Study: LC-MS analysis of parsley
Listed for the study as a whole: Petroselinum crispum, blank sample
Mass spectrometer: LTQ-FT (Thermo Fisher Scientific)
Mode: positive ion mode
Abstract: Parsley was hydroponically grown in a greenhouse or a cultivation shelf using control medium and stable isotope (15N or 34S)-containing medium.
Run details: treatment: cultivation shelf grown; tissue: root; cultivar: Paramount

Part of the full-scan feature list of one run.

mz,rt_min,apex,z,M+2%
747.088,13.94,8.8e4,-,-
561.196,13.94,8.8e4,-,-
675.751,13.94,8.8e4,-,-
1127.637,13.94,8.4e4,-,-
1122.359,13.94,8.0e4,-,-
647.214,13.94,8.0e4,1,-
562.073,13.94,7.9e4,-,-
847.069,13.94,7.9e4,-,-
508.171,13.94,7.8e4,-,-
789.814,13.94,7.7e4,-,-
518.838,13.94,7.7e4,-,-
685.170,13.94,6.9e4,-,-
1125.872,13.94,6.9e4,-,-
394.913,13.94,6.6e4,-,-
723.219,13.94,6.4e4,-,-
886.338,13.94,6.4e4,-,-
846.073,13.94,6.1e4,-,-
613.692,13.94,6.0e4,-,-
610.566,13.94,5.9e4,-,-
519.587,13.94,5.6e4,2,-
479.850,13.94,5.4e4,-,-
564.721,13.94,5.4e4,-,-
520.716,13.94,5.3e4,-,-
518.090,13.94,5.1e4,-,-
845.078,13.94,5.0e4,-,-
844.329,13.94,4.9e4,-,-
499.146,13.94,4.9e4,-,-
615.793,13.94,4.6e4,-,-
921.444,13.94,4.5e4,-,-
841.126,13.94,4.5e4,-,-
751.773,13.94,4.2e4,-,-
483.073,13.94,4.2e4,-,-
520.339,13.94,4.0e4,-,-
516.231,13.94,3.9e4,-,-
480.171,13.94,3.9e4,-,-
1129.408,13.94,3.9e4,-,-
560.758,13.94,3.9e4,-,-
966.123,13.94,3.7e4,-,-
604.202,13.94,3.7e4,-,-
840.142,13.94,3.7e4,-,-
